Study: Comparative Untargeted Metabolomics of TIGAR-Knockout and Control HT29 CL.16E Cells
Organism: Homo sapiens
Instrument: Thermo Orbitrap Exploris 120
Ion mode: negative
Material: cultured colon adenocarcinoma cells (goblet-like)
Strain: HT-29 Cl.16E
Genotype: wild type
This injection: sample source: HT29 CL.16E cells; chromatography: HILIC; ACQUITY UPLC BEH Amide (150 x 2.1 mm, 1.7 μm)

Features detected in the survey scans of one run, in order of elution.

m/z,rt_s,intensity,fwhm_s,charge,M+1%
307.034,305,7.7e5,3,-,-
377.066,305,6.3e5,2,-,-
450.173,305,5.1e5,2,-,-
338.048,306,1.8e6,3,1,11
558.064,306,1.3e6,2,1,25
256.040,306,1.2e6,2,1,9
607.088,306,8.1e5,2,1,28
385.012,306,7.2e5,4,-,-
74.025,306,5.1e5,2,-,-
561.108,306,5.0e5,4,-,-
281.058,306,5.5e6,3,2,19
224.068,306,3.5e6,3,1,13
585.106,306,3.2e6,2,1,25
272.089,306,3.1e6,4,1,15
258.055,306,8.6e5,3,1,21
293.099,306,6.2e5,2,-,-
112.961,306,2.0e6,3,-,-
182.022,306,1.8e6,3,-,-
601.080,306,7.6e5,2,-,-
424.049,306,6.5e5,5,-,-
243.099,307,8.5e5,2,-,-
336.051,307,3.5e6,2,1,12
339.030,307,1.3e6,4,-,-
306.048,307,8.1e5,7,-,-
430.075,307,6.4e5,3,-,-
270.073,307,5.9e5,4,-,-
188.963,307,5.8e5,5,-,-
133.014,307,5.1e6,2,-,-
253.047,307,1.5e6,5,1,17
96.960,307,1.5e6,1,-,-
302.045,307,1.4e6,6,-,-
376.101,307,1.3e6,2,1,19
370.038,307,1.0e6,3,-,-
416.053,307,6.6e5,4,-,-
188.020,307,4.8e5,1,-,-
319.024,307,1.7e6,4,-,-
200.030,307,8.9e5,12,-,-
209.030,307,8.5e5,2,-,-
565.092,307,8.1e5,3,-,-
562.092,307,7.9e5,2,-,-
331.044,307,7.5e5,2,-,-
323.019,307,5.7e5,2,-,-
353.029,308,4.0e6,2,1,9
111.020,308,3.2e6,1,-,-
194.906,308,2.8e6,2,-,-
306.040,308,2.1e6,5,-,-
241.012,308,2.1e6,2,1,8
273.038,308,1.9e6,2,-,-
291.029,308,1.5e6,3,1,14
275.034,308,1.0e6,3,-,-
211.001,308,5.7e5,4,-,-
422.026,308,2.2e6,3,-,-
402.028,308,1.4e6,2,-,-
135.945,308,9.0e5,39,-,-
174.937,308,6.5e5,2,-,-
183.967,308,1.7e6,26,1,15
762.029,308,6.7e5,4,-,-
494.047,309,5.8e6,3,-,-
95.980,309,1.3e6,30,-,-
706.000,309,1.0e6,3,1,34
564.073,309,7.0e5,3,-,-
212.075,309,6.9e5,237,-,-
617.059,309,6.3e5,3,-,-
610.084,309,6.3e5,4,-,-
151.520,309,1.2e6,3,-,-
111.020,309,5.6e6,3,1,5
282.038,309,1.5e6,3,-,-
203.087,309,1.5e6,4,-,-
202.072,309,6.5e5,3,-,-
609.082,310,4.6e6,4,-,-
563.069,310,4.3e6,2,-,-
323.029,310,1.8e6,3,-,-
281.550,310,1.4e6,2,2,28
495.050,310,8.5e5,3,-,-
402.994,310,7.0e5,2,-,-
382.056,310,5.9e5,2,-,-
225.019,310,4.8e5,2,-,-
564.108,310,4.3e6,5,1,19
202.079,310,4.0e6,4,1,16
644.030,310,2.3e6,4,1,17
96.977,310,8.7e5,26,-,-
628.558,310,5.9e5,4,-,-
225.052,310,7.6e5,5,-,-
636.044,310,5.6e5,4,-,-
198.033,310,2.3e6,11,-,-
74.025,310,1.2e6,4,-,-
134.895,310,9.7e5,2,-,-
309.040,310,7.7e5,6,-,-
174.937,310,7.2e5,2,-,-
267.029,310,5.3e5,2,-,-
133.014,311,3.7e6,1,-,-
164.955,311,2.7e6,7,1,4
96.960,311,2.5e6,2,-,-
112.961,311,2.1e6,4,-,-
118.051,311,1.9e6,3,-,-
312.856,311,1.2e6,2,-,-
310.855,311,1.1e6,1,-,-
309.856,311,9.5e5,1,-,-
311.019,311,5.9e5,2,-,-
308.855,311,5.9e5,1,-,-
240.871,311,9.7e5,2,-,-
496.074,311,7.4e5,2,-,-
237.871,311,7.2e5,2,-,-
238.870,311,6.6e5,2,-,-
306.857,311,6.3e5,2,-,-
234.872,311,5.6e5,2,-,-
317.099,311,5.6e5,3,-,-
195.906,311,4.9e5,6,-,-
326.066,311,1.0e6,2,-,-
291.083,311,6.7e5,1,-,-
565.092,311,5.4e5,3,-,-
561.108,311,1.9e6,2,1,22
203.067,311,6.4e5,2,-,-
226.996,311,4.8e5,2,-,-
108.012,311,4.8e5,2,-,-
118.051,312,2.7e6,4,-,-
128.035,312,1.6e6,5,-,-
286.050,312,1.4e6,5,-,-
394.056,312,1.3e6,4,1,16
116.929,312,9.2e5,6,-,-
164.039,312,8.1e5,7,-,-
272.054,312,7.9e5,3,-,-
226.083,312,6.8e5,4,-,-
306.057,312,6.7e5,7,-,-
333.059,312,6.6e5,3,-,-
406.092,312,5.0e5,2,-,-
133.014,312,6.0e6,5,-,-
330.040,312,2.3e6,6,-,-
154.947,312,1.4e6,6,-,-
172.958,312,1.2e6,6,-,-
508.118,312,1.0e6,4,1,19
124.007,312,7.6e5,2,-,-
552.108,312,2.0e6,3,1,18
305.064,313,1.5e6,6,-,-
585.106,313,1.2e6,2,1,18
96.970,313,1.2e6,4,-,-
196.994,313,6.3e5,6,-,-
272.883,313,4.8e5,5,-,-
346.055,313,2.9e6,3,1,12
281.058,313,1.5e6,4,2,22
302.045,313,1.1e6,5,1,17
88.988,313,5.3e6,2,-,-
115.004,313,2.1e6,5,1,5
224.068,313,1.4e6,4,1,12
535.037,314,2.0e6,2,1,14
274.105,314,1.3e6,2,1,13
586.059,314,9.2e5,4,1,20
160.062,314,7.3e5,2,-,-
229.083,314,5.9e5,2,-,-
174.947,314,1.9e6,1,-,-
231.968,314,6.6e5,2,-,-
154.012,314,6.5e5,4,-,-
259.022,314,5.6e5,2,-,-
272.089,314,4.3e6,4,1,12
153.991,314,1.6e6,2,-,-
336.051,314,8.7e5,5,-,-
191.020,314,6.6e5,5,-,-
254.078,314,6.1e5,3,-,-
324.946,315,2.3e6,2,1,7
309.040,315,1.2e6,2,1,16
352.045,315,9.0e5,3,-,-
78.959,315,4.5e6,3,-,-
338.988,315,3.8e6,2,1,6
174.947,315,2.9e6,1,-,-
246.968,315,2.9e6,2,-,-
228.958,315,2.6e6,2,-,-
268.916,315,1.8e6,2,-,-
588.105,315,1.1e6,2,1,21
198.017,315,1.0e6,2,-,-
491.085,315,8.1e5,2,-,-
268.013,315,6.0e5,2,-,-
736.122,315,5.9e5,2,1,21
259.039,315,5.8e5,3,-,-
323.989,315,5.8e5,1,-,-
296.056,315,5.4e5,3,-,-
534.026,315,5.2e5,2,-,-
171.006,315,3.7e6,1,1,5
398.955,315,2.0e6,1,-,-
297.004,315,1.6e6,2,1,8
253.014,315,1.5e6,2,-,-
380.944,315,1.4e6,1,-,-
260.041,315,1.4e6,2,-,-
603.075,315,1.4e6,5,1,31
227.067,315,1.3e6,5,1,12
341.004,315,9.6e5,1,-,-
346.893,315,6.8e5,2,-,-
282.558,316,4.5e6,5,2,23
266.958,316,3.8e6,2,-,-
112.961,316,2.1e6,9,-,-
338.049,316,8.7e5,7,-,-
97.959,316,6.4e5,1,-,-
164.955,316,2.3e6,2,-,-
326.925,316,1.6e6,2,-,-
156.927,316,1.4e6,1,-,-
661.091,316,8.1e5,4,1,26
268.974,316,7.6e5,2,-,-
433.095,316,5.9e5,5,-,-
98.956,316,5.7e6,2,-,-
196.923,316,1.6e6,1,-,-
308.914,316,6.5e5,2,-,-
